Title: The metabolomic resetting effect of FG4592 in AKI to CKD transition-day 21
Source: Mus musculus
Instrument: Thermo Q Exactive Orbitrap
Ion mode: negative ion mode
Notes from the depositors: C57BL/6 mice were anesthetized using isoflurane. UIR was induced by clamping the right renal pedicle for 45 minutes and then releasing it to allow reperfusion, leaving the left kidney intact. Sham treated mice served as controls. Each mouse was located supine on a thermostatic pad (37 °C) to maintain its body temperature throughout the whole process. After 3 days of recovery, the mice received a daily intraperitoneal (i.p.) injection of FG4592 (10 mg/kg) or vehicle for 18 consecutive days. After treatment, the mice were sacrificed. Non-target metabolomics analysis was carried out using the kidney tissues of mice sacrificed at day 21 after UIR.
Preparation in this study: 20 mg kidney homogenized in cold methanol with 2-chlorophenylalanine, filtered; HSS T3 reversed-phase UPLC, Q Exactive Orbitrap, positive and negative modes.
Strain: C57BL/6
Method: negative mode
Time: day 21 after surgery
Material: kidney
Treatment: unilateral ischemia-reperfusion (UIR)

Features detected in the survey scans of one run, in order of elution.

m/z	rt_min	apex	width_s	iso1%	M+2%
117.018	8.32	2.7e5	8	-	-
156.102	8.32	5.6e4	7	-	-
169.086	8.33	1.0e5	6	-	-
293.064	8.33	9.2e4	4	-	-
162.981	8.34	3.6e4	8	-	-
116.070	8.36	5.4e5	2	-	-
208.097	8.36	2.7e4	28	-	-
87.007	8.36	3.9e5	3	-	-
137.023	8.36	2.9e5	4	-	-
273.884	8.36	3.9e4	53	-	-
302.198	8.37	6.5e4	10	-	-
229.053	8.37	5.7e4	5	-	-
152.045	8.37	3.5e4	14	-	-
515.087	8.38	1.4e5	5	23	-
247.155	8.39	1.1e5	8	-	-
134.046	8.41	5.2e5	7	-	-
263.129	8.41	1.4e5	5	16	-
152.028	8.41	2.6e4	12	-	-
189.091	8.41	2.6e4	5	-	-
257.176	8.42	2.6e4	13	-	-
137.023	8.43	2.9e5	4	-	-
320.151	8.43	6.0e4	4	-	-
116.070	8.44	6.0e5	9	-	-
131.034	8.44	2.4e5	44	-	-
125.034	8.44	2.4e5	14	-	-
135.970	8.44	2.1e5	87	-	-
87.007	8.45	4.2e5	8	-	-
151.025	8.45	3.1e5	21	-	-
273.171	8.45	9.0e4	8	-	-
150.041	8.45	3.1e4	4	-	-
149.987	8.45	2.6e4	38	-	-
170.985	8.47	2.8e4	8	-	-
393.066	8.48	8.7e4	4	20	-
226.966	8.49	3.4e4	53	-	-
190.050	8.49	3.4e4	8	-	-
335.024	8.50	2.7e4	3	-	-
117.018	8.51	3.0e5	7	-	-
118.050	8.51	2.2e5	20	-	-
336.149	8.51	6.4e4	4	-	-
379.162	8.51	3.7e4	4	-	-
396.152	8.51	3.6e4	3	-	-
369.132	8.51	3.0e4	4	-	-
151.025	8.52	2.9e5	5	-	-
125.899	8.52	2.7e4	13	-	-
172.039	8.52	4.7e4	11	-	-
134.046	8.53	5.0e5	9	-	-
433.115	8.53	2.7e4	4	-	-
333.008	8.54	4.0e5	4	17	5
265.029	8.54	5.8e4	4	-	-
210.113	8.54	3.9e4	4	-	-
284.079	8.55	2.5e5	3	-	-
144.065	8.55	2.3e5	98	-	-
487.307	8.55	1.0e5	3	29	26
303.145	8.55	4.7e4	4	-	-
514.326	8.55	1.2e5	3	29	-
137.023	8.57	3.0e5	6	-	-
143.914	8.57	2.7e5	62	-	-
272.884	8.57	1.6e5	84	-	-
217.029	8.58	2.9e4	65	-	-
187.087	8.60	1.4e5	4	-	-
349.003	8.60	3.2e4	4	-	-
116.070	8.61	5.8e5	6	-	-
137.023	8.61	2.9e5	4	-	-
228.160	8.61	6.9e4	11	-	-
387.239	8.61	6.2e4	7	-	-
401.219	8.61	2.7e4	11	-	-
134.046	8.62	4.9e5	2	-	-
87.007	8.62	4.2e5	6	-	-
363.019	8.62	1.0e5	4	-	-
118.050	8.63	2.4e5	6	-	-
355.140	8.64	2.4e5	4	21	-
164.071	8.65	6.7e5	37	-	-
151.025	8.67	3.2e5	63	-	-
415.198	8.67	5.8e4	8	-	-
137.023	8.68	2.9e5	6	-	-
136.998	8.70	2.0e5	7	-	-
381.102	8.70	7.7e4	3	-	-
162.055	8.70	4.3e4	6	-	-
173.117	8.71	1.1e5	45	-	-
225.113	8.71	6.1e4	39	-	-
309.102	8.71	4.0e4	6	-	-
132.055	8.71	2.8e4	61	-	-
273.171	8.72	7.8e4	16	-	-
348.149	8.72	6.7e4	4	-	-
373.151	8.72	4.9e4	3	-	-
214.108	8.72	3.1e4	8	-	-
87.007	8.73	4.3e5	3	-	-
197.020	8.73	2.8e4	6	-	-
122.023	8.74	5.0e5	107	-	-
124.039	8.74	3.5e5	68	-	-
116.034	8.74	2.4e5	88	-	-
136.998	8.74	1.8e5	4	-	-
371.245	8.74	3.6e4	6	-	-
454.207	8.74	2.7e4	11	-	-
155.009	8.74	2.6e4	23	-	-
109.003	8.75	5.4e5	27	-	-
224.056	8.75	3.0e4	4	-	-
469.154	8.76	1.1e5	13	-	-
250.076	8.76	5.3e4	5	-	-
353.155	8.76	4.8e4	3	-	-
118.898	8.76	3.8e4	3	-	-
437.216	8.77	6.6e4	14	36	-
183.102	8.77	2.9e4	12	-	-
238.913	8.77	2.6e4	80	-	-
209.118	8.78	2.6e4	18	-	-
134.864	8.79	3.1e4	34	-	-
427.187	8.79	3.0e4	14	-	-
432.225	8.79	5.6e5	19	23	-
323.126	8.79	3.0e4	3	-	-
87.007	8.80	4.1e5	6	4	-
117.018	8.80	3.0e5	22	-	-
291.001	8.80	4.0e4	4	-	-
191.068	8.85	5.9e5	4	7	-
136.015	8.85	3.9e4	4	-	-
389.059	8.85	3.8e4	4	-	-
470.157	8.85	3.5e4	15	-	-
127.014	8.88	1.6e5	583	-	-
286.167	8.88	6.1e4	5	-	-
260.097	8.88	3.4e4	3	-	-
223.097	8.88	3.7e4	4	-	-
162.030	8.88	3.0e4	46	-	-
150.041	8.88	3.0e4	2	-	-
359.151	8.90	1.4e5	3	23	-
414.214	8.90	6.2e4	4	-	-
309.171	8.90	5.9e4	18	-	-
177.030	8.90	2.8e4	8	-	-
129.054	8.91	2.4e5	107	-	-
405.206	8.92	2.6e5	20	28	36
202.090	8.92	8.4e4	4	-	-
343.224	8.92	4.2e4	4	-	-
227.129	8.93	1.5e5	15	-	-
141.922	8.93	9.4e4	4	-	-
253.145	8.93	5.1e4	7	-	-
200.129	8.94	7.7e4	5	-	-
343.213	8.94	2.7e4	24	-	-
361.203	8.94	6.7e4	5	-	-
305.161	8.94	3.8e4	4	-	-
273.135	8.94	3.1e4	8	-	-
300.182	8.95	1.1e5	10	22	-
222.113	8.95	5.5e4	4	-	-
387.239	8.95	5.0e4	6	-	-
337.039	8.95	4.1e4	4	-	-
153.066	8.95	2.8e4	48	-	-
277.146	8.96	4.0e4	13	-	-
431.229	8.96	3.6e4	9	-	-
164.926	8.96	3.3e4	20	-	-
275.187	8.96	2.8e4	5	-	-
131.034	8.98	2.7e5	26	-	-
389.161	8.99	1.6e5	5	22	-
243.124	8.99	6.3e4	10	-	-
218.963	8.99	4.4e4	8	-	-
298.166	8.99	3.7e4	6	-	-
136.998	9.01	2.1e5	19	-	-
141.922	9.01	1.7e5	4	-	-
315.182	9.01	3.3e4	18	-	-
313.120	9.01	4.5e5	7	19	-
181.086	9.01	5.3e4	10	-	-
986.693	9.01	5.0e4	4	-	-
241.144	9.01	4.1e4	19	-	-
357.240	9.02	4.9e5	4	21	-
420.236	9.02	2.4e5	5	20	-
382.134	9.02	9.0e4	3	-	-
243.160	9.02	5.0e4	24	-	-
393.217	9.02	5.0e4	5	-	-
457.166	9.02	3.5e4	4	-	-
409.224	9.02	2.7e4	2	-	-
159.055	9.02	2.6e4	41	-	-
130.050	9.02	3.0e5	211	-	-
986.520	9.02	5.5e4	5	-	-
157.049	9.02	4.4e4	90	-	-
986.988	9.02	3.2e4	6	-	-
411.108	9.02	2.8e4	4	-	-
141.922	9.04	2.1e5	2	-	-
375.132	9.04	5.0e4	5	-	-
931.708	9.04	4.8e4	5	-	-
242.943	9.05	4.2e4	29	-	-
986.398	9.05	3.5e4	5	-	-
134.046	9.05	5.6e5	29	-	-
224.129	9.06	1.0e5	6	-	-
174.055	9.07	7.3e4	4	-	-
148.043	9.08	2.9e5	141	-	-
430.209	9.08	3.3e4	12	-	-
244.985	9.09	1.4e5	12	-	-
383.211	9.09	3.9e4	4	-	-
241.054	9.09	3.2e4	4	-	-
116.034	9.10	2.4e5	16	-	-
180.988	9.10	7.8e4	11	-	-
401.089	9.10	5.9e4	4	-	-
414.214	9.11	4.4e4	4	-	-
349.003	9.11	1.3e5	5	21	-
240.994	9.11	6.8e4	4	-	-
87.007	9.12	4.2e5	20	-	-
316.123	9.12	4.3e4	8	-	-
137.023	9.14	3.1e5	28	-	-
112.014	9.14	5.7e4	42	-	-
316.213	9.14	5.3e4	10	-	-
406.022	9.14	3.6e4	5	-	-
447.188	9.15	4.5e4	6	-	-
245.049	9.16	3.8e4	5	-	-
465.146	9.17	2.6e5	4	20	-
